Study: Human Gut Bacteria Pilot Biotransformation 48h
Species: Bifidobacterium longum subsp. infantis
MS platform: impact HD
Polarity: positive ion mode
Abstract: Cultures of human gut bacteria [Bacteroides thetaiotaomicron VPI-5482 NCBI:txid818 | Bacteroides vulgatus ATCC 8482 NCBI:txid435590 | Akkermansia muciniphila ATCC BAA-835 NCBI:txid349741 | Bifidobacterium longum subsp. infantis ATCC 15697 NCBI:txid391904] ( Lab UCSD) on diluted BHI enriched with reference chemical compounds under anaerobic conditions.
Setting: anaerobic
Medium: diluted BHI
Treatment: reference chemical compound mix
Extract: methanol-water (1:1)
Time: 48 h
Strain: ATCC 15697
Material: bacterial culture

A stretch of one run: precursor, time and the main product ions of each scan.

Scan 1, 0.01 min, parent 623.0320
BEGIN PEAKS
289.943   7,
331.954   8,
351.961   6,
393.971   23,
413.976   12,
415.972   13,
455.988   18,
457.982   7,
475.993   23,
477.990   39,
540.006   100,
541.010   10,
558.017   35,
623.031   100
END PEAKS

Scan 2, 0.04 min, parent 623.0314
BEGIN PEAKS
289.944   6,
331.954   9,
351.962   7,
393.970   18,
413.975   14,
415.974   12,
455.987   17,
475.994   21,
477.989   35,
540.006   100,
541.009   9,
558.017   32,
559.016   4,
623.032   99
END PEAKS

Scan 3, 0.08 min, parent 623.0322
BEGIN PEAKS
289.943   5,
331.956   10,
351.963   7,
393.971   19,
413.977   15,
415.973   14,
455.987   18,
457.984   5,
475.994   23,
477.989   36,
540.006   100,
541.008   10,
558.016   38,
623.032   99
END PEAKS

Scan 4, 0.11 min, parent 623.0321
BEGIN PEAKS
289.944   6,
331.955   11,
351.959   9,
393.971   22,
413.978   13,
415.973   16,
455.987   18,
457.983   7,
475.994   25,
477.990   41,
540.006   100,
541.010   10,
558.016   41,
623.032   98
END PEAKS

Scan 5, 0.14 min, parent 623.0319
BEGIN PEAKS
331.955   10,
351.960   8,
353.957   6,
393.971   21,
413.977   14,
415.972   13,
455.988   18,
457.984   5,
475.993   23,
477.990   39,
540.006   100,
541.007   11,
558.016   36,
623.032   97
END PEAKS

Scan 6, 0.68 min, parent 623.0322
BEGIN PEAKS
241.082   6,
259.094   8,
331.954   7,
351.962   7,
393.971   19,
413.977   12,
415.972   14,
455.987   17,
475.994   19,
477.990   31,
540.006   90,
541.008   11,
558.018   29,
623.032   100
END PEAKS

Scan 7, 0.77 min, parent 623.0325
BEGIN PEAKS
331.953   8,
351.961   6,
353.956   5,
393.971   14,
413.977   12,
415.973   12,
455.987   15,
457.984   5,
475.994   17,
477.989   26,
540.005   86,
541.008   9,
558.017   28,
623.031   100
END PEAKS

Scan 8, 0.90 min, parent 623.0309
BEGIN PEAKS
289.944   4,
331.955   8,
351.961   6,
393.971   18,
413.977   11,
415.973   13,
455.987   15,
457.985   6,
475.994   18,
477.988   32,
540.006   91,
541.008   10,
558.016   33,
623.032   100
END PEAKS

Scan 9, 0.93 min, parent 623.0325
BEGIN PEAKS
289.942   6,
331.954   9,
351.961   7,
393.972   18,
413.977   17,
415.972   13,
455.988   20,
457.985   6,
475.994   18,
477.990   37,
540.007   100,
541.010   7,
558.016   35,
623.032   99
END PEAKS

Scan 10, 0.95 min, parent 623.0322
BEGIN PEAKS
289.943   5,
331.955   10,
351.960   8,
393.971   17,
413.975   13,
415.973   12,
455.988   16,
457.982   5,
475.994   20,
477.988   33,
540.006   92,
541.008   8,
558.017   32,
623.032   100
END PEAKS

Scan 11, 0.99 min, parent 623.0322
BEGIN PEAKS
289.943   5,
331.955   9,
351.959   7,
393.971   16,
413.977   11,
415.973   12,
455.988   17,
457.984   5,
475.993   20,
477.989   33,
540.005   90,
541.008   8,
558.016   30,
623.032   100
END PEAKS

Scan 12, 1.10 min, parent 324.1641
BEGIN PEAKS
70.066   10,
112.086   8,
155.088   5,
178.089   8,
186.927   6,
200.151   14,
210.087   9,
213.085   8,
229.155   8,
255.112   6,
269.161   7,
271.153   6,
272.136   100,
273.138   17
END PEAKS

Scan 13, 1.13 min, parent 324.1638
BEGIN PEAKS
70.066   13,
112.088   10,
164.093   9,
166.061   9,
178.091   8,
200.149   19,
213.090   16,
229.156   11,
255.109   10,
269.166   7,
271.152   8,
272.137   100,
273.138   12,
292.165   10
END PEAKS

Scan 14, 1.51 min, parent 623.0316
BEGIN PEAKS
289.942   7,
331.953   9,
351.960   7,
353.957   5,
393.971   20,
413.977   15,
415.974   13,
455.986   17,
475.993   22,
477.989   37,
540.005   100,
541.009   9,
558.017   36,
623.032   96
END PEAKS

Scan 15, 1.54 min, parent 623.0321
BEGIN PEAKS
289.944   7,
331.955   10,
351.961   7,
393.970   18,
413.978   14,
415.972   13,
455.988   17,
457.985   6,
475.993   21,
477.989   39,
540.005   97,
541.008   10,
558.017   36,
623.032   100
END PEAKS

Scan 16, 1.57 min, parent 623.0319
BEGIN PEAKS
289.944   6,
331.955   9,
351.961   7,
393.970   17,
413.977   11,
415.972   12,
455.988   18,
457.983   4,
475.994   21,
477.989   33,
540.006   92,
541.010   9,
558.016   32,
623.031   100
END PEAKS

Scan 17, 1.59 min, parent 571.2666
BEGIN PEAKS
70.066   6,
86.061   6,
127.085   6,
155.083   21,
171.080   13,
173.092   7,
175.119   8,
187.108   7,
199.105   6,
255.148   27,
284.163   7,
312.165   18,
569.305   8,
571.266   100
END PEAKS

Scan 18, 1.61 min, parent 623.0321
BEGIN PEAKS
289.941   5,
331.955   8,
351.960   7,
393.970   16,
413.977   12,
415.972   12,
455.989   17,
457.984   5,
475.993   19,
477.991   33,
540.006   94,
541.009   9,
558.016   33,
623.031   100
END PEAKS

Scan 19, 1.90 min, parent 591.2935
BEGIN PEAKS
70.067   18,
110.072   37,
157.097   16,
185.092   25,
223.154   44,
235.093   18,
251.153   34,
332.146   100,
333.149   22,
424.714   18,
425.219   17,
425.727   17,
582.296   21,
591.296   48
END PEAKS

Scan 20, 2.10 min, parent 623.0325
BEGIN PEAKS
289.943   6,
331.954   9,
351.960   9,
393.970   19,
413.977   11,
415.973   15,
455.987   18,
457.983   5,
475.994   20,
477.990   35,
540.007   90,
541.009   12,
558.017   33,
623.033   100
END PEAKS

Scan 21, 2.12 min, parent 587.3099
BEGIN PEAKS
129.102   13,
155.080   22,
157.097   13,
185.093   21,
187.109   14,
217.119   100,
218.122   19,
223.157   26,
235.093   16,
244.127   16,
251.152   16,
332.145   55,
414.197   21,
587.311   19
END PEAKS

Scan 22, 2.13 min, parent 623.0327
BEGIN PEAKS
289.945   6,
331.954   9,
351.961   8,
393.971   18,
413.978   10,
415.971   13,
455.987   18,
457.982   5,
475.994   18,
477.991   35,
540.007   100,
541.008   10,
558.017   32,
623.033   100
END PEAKS

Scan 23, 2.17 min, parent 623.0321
BEGIN PEAKS
331.954   9,
351.960   8,
353.957   5,
393.970   20,
413.977   13,
415.973   12,
455.988   19,
457.981   6,
475.996   19,
477.989   32,
540.006   92,
541.008   10,
558.017   32,
623.033   100
END PEAKS

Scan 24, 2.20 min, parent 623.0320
BEGIN PEAKS
289.942   7,
331.955   12,
351.961   9,
353.956   6,
393.971   22,
413.976   16,
415.973   12,
455.987   22,
475.993   22,
477.990   39,
540.006   93,
541.009   11,
558.016   37,
623.032   100
END PEAKS

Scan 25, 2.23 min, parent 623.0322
BEGIN PEAKS
289.945   5,
291.937   5,
331.954   9,
351.960   7,
393.972   20,
413.979   13,
415.971   16,
455.987   21,
475.993   21,
477.989   38,
540.005   98,
541.011   10,
558.016   34,
623.032   100
END PEAKS

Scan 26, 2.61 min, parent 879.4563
BEGIN PEAKS
155.082   9,
268.130   6,
325.153   6,
341.219   5,
357.177   14,
454.230   99,
455.233   21,
511.251   50,
512.255   15,
523.289   12,
693.357   7,
721.389   14,
722.387   5,
879.457   100
END PEAKS

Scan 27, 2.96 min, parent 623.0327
BEGIN PEAKS
229.155   6,
331.954   9,
351.961   7,
393.972   16,
413.977   12,
415.973   11,
455.987   16,
457.984   5,
475.994   22,
477.990   34,
540.006   88,
541.008   13,
558.017   31,
623.032   100
END PEAKS

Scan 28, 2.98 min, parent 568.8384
BEGIN PEAKS
70.066   9,
86.097   3,
129.102   7,
133.061   6,
198.124   3,
213.088   12,
226.119   19,
230.114   100,
231.117   12,
243.138   3,
339.203   13,
468.246   25,
469.248   8,
553.337   3
END PEAKS

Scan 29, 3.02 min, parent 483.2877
BEGIN PEAKS
70.066   17,
86.098   8,
126.055   4,
183.150   18,
211.145   20,
215.140   100,
216.142   14,
230.113   5,
308.197   14,
312.191   5,
316.187   6,
391.235   6,
409.245   11,
426.272   6
END PEAKS

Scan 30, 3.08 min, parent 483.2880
BEGIN PEAKS
70.066   14,
86.097   9,
126.054   6,
183.150   22,
195.111   5,
211.145   21,
215.140   100,
216.143   15,
230.112   6,
294.183   5,
308.197   12,
312.192   5,
316.187   6,
409.243   11
END PEAKS

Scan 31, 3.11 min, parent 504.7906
BEGIN PEAKS
70.066   14,
169.135   11,
197.129   12,
213.087   25,
215.137   12,
226.119   25,
229.155   19,
230.114   100,
231.115   12,
325.187   13,
339.201   17,
438.271   15,
468.246   29,
469.251   10
END PEAKS

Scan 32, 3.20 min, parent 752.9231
BEGIN PEAKS
215.140   100,
216.142   14,
226.119   13,
316.187   14,
340.163   28,
344.183   12,
453.247   30,
454.248   9,
540.277   10,
635.351   13,
636.342   9,
638.350   22,
653.364   35,
654.365   15
END PEAKS

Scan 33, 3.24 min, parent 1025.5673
BEGIN PEAKS
245.116   6,
342.181   9,
373.172   6,
455.265   11,
583.325   33,
584.328   11,
653.403   8,
682.393   5,
781.461   41,
782.464   18,
827.430   100,
828.433   45,
829.436   12,
1025.567   39
END PEAKS

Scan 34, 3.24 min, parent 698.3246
BEGIN PEAKS
70.067   9,
157.098   6,
189.088   9,
212.104   11,
217.082   42,
229.156   100,
230.159   13,
288.119   18,
440.252   18,
462.234   8,
534.221   6,
554.768   15,
555.269   11,
698.320   6
END PEAKS

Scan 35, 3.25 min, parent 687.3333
BEGIN PEAKS
70.066   7,
167.082   6,
183.150   6,
212.103   18,
213.123   9,
217.083   21,
229.155   100,
230.158   13,
288.119   9,
309.147   5,
440.252   21,
441.254   7,
534.220   16,
647.303   6
END PEAKS

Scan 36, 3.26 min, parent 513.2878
BEGIN PEAKS
70.066   20,
120.081   16,
171.149   31,
217.135   16,
227.103   14,
245.115   100,
246.118   15,
342.182   35,
344.183   12,
358.212   13,
427.272   15,
455.267   37,
456.268   13,
472.294   18
END PEAKS

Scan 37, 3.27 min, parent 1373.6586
BEGIN PEAKS
212.103   20,
229.155   39,
440.251   91,
441.255   25,
534.218   19,
553.332   13,
647.302   12,
821.334   31,
822.338   12,
916.404   18,
934.412   100,
935.420   42,
936.420   14,
1373.657   62
END PEAKS

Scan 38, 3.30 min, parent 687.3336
BEGIN PEAKS
70.066   16,
86.097   7,
183.148   13,
212.103   19,
213.123   49,
217.081   14,
229.155   100,
230.161   15,
244.128   8,
288.118   13,
309.148   8,
440.251   22,
534.223   17,
685.366   42
END PEAKS

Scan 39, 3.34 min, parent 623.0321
BEGIN PEAKS
331.954   10,
351.958   8,
353.957   5,
393.971   19,
413.978   12,
415.972   13,
455.987   16,
457.986   6,
475.993   20,
477.990   37,
540.006   84,
541.009   8,
558.016   30,
623.033   100
END PEAKS

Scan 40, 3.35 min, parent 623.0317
BEGIN PEAKS
289.943   6,
331.953   10,
351.960   8,
393.970   18,
413.976   13,
415.972   15,
455.987   21,
457.983   6,
475.994   22,
477.990   37,
540.006   96,
541.008   9,
558.017   36,
623.033   100
END PEAKS

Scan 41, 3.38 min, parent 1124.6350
BEGIN PEAKS
342.183   8,
344.182   10,
455.265   11,
472.241   9,
583.324   38,
584.328   11,
653.402   7,
781.461   49,
782.463   19,
783.465   6,
926.499   100,
927.502   43,
928.504   16,
1124.636   48
END PEAKS

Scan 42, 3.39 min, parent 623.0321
BEGIN PEAKS
331.954   10,
351.962   5,
353.955   5,
393.971   14,
395.967   4,
413.978   11,
415.973   12,
455.988   16,
475.995   19,
477.989   29,
540.007   85,
541.006   7,
558.017   31,
623.032   100
END PEAKS

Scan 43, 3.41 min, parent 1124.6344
BEGIN PEAKS
342.182   7,
344.184   13,
455.266   10,
472.241   8,
583.322   33,
584.327   14,
653.401   10,
781.461   47,
782.465   21,
783.466   7,
926.498   100,
927.501   45,
928.509   16,
1124.638   48
END PEAKS

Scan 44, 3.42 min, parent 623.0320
BEGIN PEAKS
331.955   8,
351.962   6,
393.970   17,
413.977   11,
415.973   13,
455.990   14,
457.983   5,
475.993   18,
477.990   33,
540.006   94,
541.010   9,
558.017   34,
623.033   100
END PEAKS

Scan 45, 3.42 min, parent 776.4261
BEGIN PEAKS
230.114   16,
245.114   100,
246.116   13,
296.198   7,
331.161   13,
395.267   7,
455.268   8,
583.323   30,
584.327   12,
626.355   11,
707.412   9,
708.410   7,
725.419   25,
726.421   11
END PEAKS

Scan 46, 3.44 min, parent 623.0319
BEGIN PEAKS
212.103   7,
229.156   18,
331.954   12,
351.960   7,
393.971   20,
413.976   12,
415.973   11,
455.987   20,
475.994   23,
477.989   37,
540.006   100,
541.009   9,
558.017   37,
623.031   100
END PEAKS

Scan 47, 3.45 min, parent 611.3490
BEGIN PEAKS
70.066   11,
86.097   5,
169.133   8,
197.128   17,
245.114   100,
246.114   11,
296.197   19,
297.202   6,
342.183   11,
395.265   9,
455.263   12,
492.315   5,
583.324   15,
584.328   7
END PEAKS

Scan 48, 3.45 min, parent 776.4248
BEGIN PEAKS
169.133   17,
229.157   25,
230.115   23,
245.113   100,
246.115   25,
286.174   20,
331.163   18,
437.203   18,
455.264   20,
583.327   31,
608.346   21,
626.351   16,
707.409   13,
725.417   35
END PEAKS

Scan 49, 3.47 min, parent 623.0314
BEGIN PEAKS
289.944   8,
331.955   12,
351.961   9,
393.971   21,
413.974   12,
415.975   14,
455.988   22,
457.985   6,
475.993   19,
477.990   39,
540.006   100,
541.009   11,
558.017   39,
623.032   99
END PEAKS

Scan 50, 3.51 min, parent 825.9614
BEGIN PEAKS
227.103   32,
230.114   20,
296.198   12,
331.162   16,
344.182   100,
345.186   25,
395.268   12,
583.323   36,
584.330   16,
626.351   22,
707.409   24,
708.408   9,
725.419   51,
726.426   26
END PEAKS

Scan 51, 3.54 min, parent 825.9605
BEGIN PEAKS
199.106   12,
227.102   29,
296.199   17,
331.161   20,
344.182   100,
345.185   13,
395.266   14,
496.316   12,
583.324   41,
626.349   15,
707.409   22,
708.408   14,
725.420   48,
726.422   24
END PEAKS

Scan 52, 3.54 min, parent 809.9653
BEGIN PEAKS
70.066   2,
169.131   2,
200.139   6,
228.136   3,
229.153   3,
263.139   20,
264.144   3,
360.192   100,
361.197   21,
362.197   3,
459.266   3,
638.343   4,
777.886   4,
778.387   3
END PEAKS

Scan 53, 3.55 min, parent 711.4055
BEGIN PEAKS
199.106   22,
227.103   37,
228.107   11,
229.118   15,
247.130   11,
297.187   15,
298.179   14,
344.182   100,
345.185   15,
397.243   17,
455.265   14,
496.316   34,
583.326   36,
584.324   15
END PEAKS

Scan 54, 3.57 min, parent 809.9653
BEGIN PEAKS
195.113   2,
200.140   4,
228.133   3,
263.140   26,
264.141   3,
360.192   100,
361.197   22,
362.197   3,
459.257   4,
638.346   5,
764.430   2
END PEAKS

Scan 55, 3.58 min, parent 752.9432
BEGIN PEAKS
169.135   8,
195.114   3,
197.126   3,
211.143   5,
229.155   4,
245.113   3,
263.139   32,
264.139   4,
360.192   100,
361.196   23,
362.200   3,
409.238   4,
638.353   6,
751.432   7
END PEAKS

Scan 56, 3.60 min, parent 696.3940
BEGIN PEAKS
200.140   39,
228.135   12,
245.114   100,
246.116   12,
342.182   18,
427.272   6,
455.266   15,
456.268   6,
472.293   8,
555.331   6,
583.324   35,
584.327   13,
638.351   14,
639.352   6
END PEAKS

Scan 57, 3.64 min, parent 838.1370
BEGIN PEAKS
245.114   100,
246.117   14,
340.161   8,
342.184   11,
355.161   7,
427.272   7,
453.246   16,
455.267   9,
583.326   38,
584.329   10,
638.347   9,
653.361   23,
654.363   10,
827.426   16
END PEAKS

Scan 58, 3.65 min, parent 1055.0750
BEGIN PEAKS
200.137   10,
228.134   9,
245.114   100,
246.116   14,
355.162   7,
373.172   8,
583.324   27,
584.328   8,
827.431   33,
828.436   17,
941.015   30,
941.513   27,
942.014   19,
1055.075   11
END PEAKS

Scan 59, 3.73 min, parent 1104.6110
BEGIN PEAKS
200.140   13,
227.103   12,
344.182   100,
345.186   27,
472.240   14,
583.327   24,
926.501   43,
927.498   19,
948.475   10,
990.549   26,
991.045   27,
991.542   16,
1032.606   10,
1104.609   10
END PEAKS

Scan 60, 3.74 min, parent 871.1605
BEGIN PEAKS
199.105   15,
226.120   17,
227.105   28,
296.196   16,
340.159   17,
344.181   100,
345.191   14,
455.266   14,
555.329   14,
583.322   49,
584.327   27,
635.345   15,
653.359   36,
834.458   15
END PEAKS

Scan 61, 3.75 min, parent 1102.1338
BEGIN PEAKS
227.105   18,
228.139   9,
245.115   9,
344.182   100,
358.199   21,
583.324   21,
594.324   30,
595.333   11,
638.356   9,
926.499   39,
927.505   15,
990.544   12,
991.042   20,
991.551   15
END PEAKS

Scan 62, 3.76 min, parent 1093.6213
BEGIN PEAKS
227.102   6,
229.124   6,
342.185   4,
344.183   100,
345.186   16,
472.238   8,
473.255   4,
583.325   19,
594.317   4,
866.474   4,
926.497   37,
927.496   16,
928.503   10,
1032.621   7
END PEAKS

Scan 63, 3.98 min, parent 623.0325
BEGIN PEAKS
289.944   6,
331.955   10,
351.959   9,
393.971   20,
413.977   12,
415.973   12,
455.987   18,
457.986   5,
475.994   23,
477.990   38,
540.007   98,
541.008   9,
558.016   36,
623.032   100
END PEAKS

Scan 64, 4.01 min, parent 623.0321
BEGIN PEAKS
289.943   6,
331.954   10,
351.960   8,
393.971   20,
413.977   14,
415.973   15,
455.988   19,
457.986   6,
475.993   22,
477.990   37,
540.007   100,
541.008   9,
558.018   35,
623.032   98
END PEAKS

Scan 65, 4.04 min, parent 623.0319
BEGIN PEAKS
289.943   5,
331.955   8,
351.961   8,
393.971   18,
413.976   13,
415.974   13,
455.987   19,
457.987   5,
475.995   21,
477.989   36,
540.006   100,
541.008   10,
558.018   36,
623.033   93
END PEAKS

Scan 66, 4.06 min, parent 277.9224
BEGIN PEAKS
105.071   17,
107.967   23,
155.085   15,
201.046   64,
219.055   100,
233.133   18,
240.260   14
END PEAKS

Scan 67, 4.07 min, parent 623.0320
BEGIN PEAKS
289.944   6,
331.954   13,
351.960   11,
393.971   21,
413.978   14,
415.973   15,
455.987   18,
457.984   6,
475.995   23,
477.989   41,
540.006   100,
541.008   10,
558.016   35,
623.032   100
END PEAKS

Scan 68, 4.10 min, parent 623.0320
BEGIN PEAKS
289.944   5,
331.955   7,
351.961   7,
393.970   20,
413.977   12,
415.973   14,
455.988   15,
457.979   5,
475.994   20,
477.989   34,
540.006   83,
541.009   11,
558.017   32,
623.032   100
END PEAKS

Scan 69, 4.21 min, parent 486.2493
BEGIN PEAKS
122.038   5,
137.060   100,
138.065   7,
145.030   19,
163.075   7,
177.054   75,
178.056   10,
185.063   4,
290.175   6,
308.185   11,
334.170   5,
350.200   5,
484.237   17,
486.251   8
END PEAKS

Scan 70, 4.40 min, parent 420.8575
BEGIN PEAKS
107.968   5,
302.179   5,
376.260   100,
377.269   15,
378.260   4,
394.270   12,
395.275   4
END PEAKS

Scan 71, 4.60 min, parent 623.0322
BEGIN PEAKS
289.943   7,
331.953   12,
351.960   8,
353.955   6,
393.969   19,
413.978   13,
415.973   14,
455.988   19,
475.994   23,
477.989   38,
540.006   100,
541.008   8,
558.016   35,
623.032   95
END PEAKS

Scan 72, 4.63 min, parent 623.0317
BEGIN PEAKS
289.942   6,
331.954   11,
351.960   9,
393.971   18,
413.977   14,
415.972   13,
455.988   16,
457.982   7,
475.993   22,
477.989   36,
540.006   92,
541.008   10,
558.016   34,
623.033   100
END PEAKS

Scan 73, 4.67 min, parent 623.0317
BEGIN PEAKS
331.953   11,
351.961   9,
393.972   22,
413.977   11,
415.972   14,
455.987   19,
457.983   6,
475.993   22,
477.988   37,
478.987   5,
540.006   99,
541.010   7,
558.017   34,
623.032   100
END PEAKS

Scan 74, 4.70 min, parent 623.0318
BEGIN PEAKS
331.954   9,
351.960   6,
353.957   4,
393.971   15,
413.978   11,
415.971   10,
455.987   15,
457.982   5,
475.992   16,
477.990   30,
540.006   91,
541.009   9,
558.016   33,
623.032   100
END PEAKS

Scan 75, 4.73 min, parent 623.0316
BEGIN PEAKS
331.953   8,
351.961   6,
353.955   6,
393.971   21,
413.978   17,
415.973   12,
455.989   18,
457.986   6,
475.994   25,
477.991   37,
540.006   96,
541.009   10,
558.016   37,
623.032   100
END PEAKS

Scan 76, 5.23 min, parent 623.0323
BEGIN PEAKS
289.945   6,
331.953   10,
351.961   9,
353.957   4,
393.970   18,
413.976   13,
415.974   15,
455.989   17,
475.995   19,
477.989   36,
540.006   95,
541.009   12,
558.017   36,
623.033   100
END PEAKS

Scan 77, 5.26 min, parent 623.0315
BEGIN PEAKS
331.954   12,
351.960   7,
353.958   6,
393.969   19,
413.976   14,
415.971   12,
455.988   19,
457.983   6,
475.993   18,
477.991   39,
540.006   100,
541.007   10,
558.017   40,
623.032   100
END PEAKS

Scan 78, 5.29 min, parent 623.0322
BEGIN PEAKS
289.942   6,
331.953   11,
351.960   9,
393.971   22,
413.978   18,
415.972   14,
455.988   19,
457.983   6,
475.993   23,
477.990   40,
540.006   97,
541.008   11,
558.017   33,
623.032   100
END PEAKS

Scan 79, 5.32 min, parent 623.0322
BEGIN PEAKS
289.943   6,
331.953   9,
351.962   9,
393.970   19,
413.978   11,
415.973   15,
455.988   15,
457.982   5,
475.994   18,
477.990   34,
540.007   95,
541.009   10,
558.018   32,
623.032   100
END PEAKS

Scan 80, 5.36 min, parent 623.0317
BEGIN PEAKS
289.941   5,
331.954   8,
351.963   9,
353.956   5,
393.971   18,
413.977   15,
415.973   14,
455.989   18,
475.993   22,
477.989   37,
540.006   93,
541.010   8,
558.016   35,
623.032   100
END PEAKS

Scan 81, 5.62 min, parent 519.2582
BEGIN PEAKS
176.061   6,
363.172   6,
364.163   4,
517.371   18,
519.260   100
END PEAKS

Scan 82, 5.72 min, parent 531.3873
BEGIN PEAKS
107.968   19,
176.065   7,
192.944   7,
251.049   6,
307.105   23,
363.167   25,
364.179   5,
419.232   11,
531.385   100
END PEAKS

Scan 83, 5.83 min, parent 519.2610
BEGIN PEAKS
107.968   11,
307.105   4,
519.263   100
END PEAKS

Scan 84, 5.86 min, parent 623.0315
BEGIN PEAKS
289.942   7,
331.955   12,
351.960   6,
393.971   16,
413.976   14,
415.973   16,
455.988   22,
457.981   6,
475.993   19,
477.990   36,
540.005   98,
541.011   8,
558.016   37,
623.033   100
END PEAKS

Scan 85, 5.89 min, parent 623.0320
BEGIN PEAKS
289.942   5,
331.953   11,
351.961   8,
393.971   22,
413.976   13,
415.972   18,
455.988   19,
457.981   7,
475.995   23,
477.990   43,
540.006   100,
541.011   12,
558.016   34,
623.031   100
END PEAKS

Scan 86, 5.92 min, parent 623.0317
BEGIN PEAKS
289.942   7,
331.955   8,
351.958   7,
353.955   5,
393.972   17,
413.977   12,
415.972   14,
455.988   14,
475.994   19,
477.990   34,
540.006   84,
541.008   8,
558.017   36,
623.032   100
END PEAKS

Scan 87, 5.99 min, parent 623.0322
BEGIN PEAKS
289.945   4,
331.955   8,
351.959   8,
353.956   5,
393.970   19,
413.976   13,
415.973   11,
455.988   17,
475.993   21,
477.990   38,
540.006   100,
541.009   9,
558.018   33,
623.032   100
END PEAKS

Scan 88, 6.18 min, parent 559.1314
BEGIN PEAKS
107.968   6,
163.009   5,
176.062   4,
184.886   4,
224.073   4,
299.065   4,
301.061   9,
301.209   15,
357.072   7,
519.265   5,
559.131   100
END PEAKS

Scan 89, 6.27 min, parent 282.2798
BEGIN PEAKS
69.069   63,
81.070   53,
83.086   92,
95.085   100,
97.064   48,
100.081   51,
102.091   69,
107.086   87,
109.101   43,
111.078   48,
121.102   45,
125.097   47,
135.118   41,
247.238   42
END PEAKS

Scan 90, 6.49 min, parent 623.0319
BEGIN PEAKS
289.945   6,
331.955   11,
351.961   6,
353.956   5,
393.970   20,
413.978   10,
415.971   13,
455.987   16,
475.991   16,
477.989   34,
540.006   94,
541.010   12,
558.016   35,
623.031   100
END PEAKS

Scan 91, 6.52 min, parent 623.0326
BEGIN PEAKS
289.945   5,
331.953   10,
351.962   8,
393.971   19,
413.978   12,
415.971   12,
455.990   14,
457.984   6,
475.993   18,
477.989   39,
540.006   93,
541.007   9,
558.018   34,
623.032   100
END PEAKS
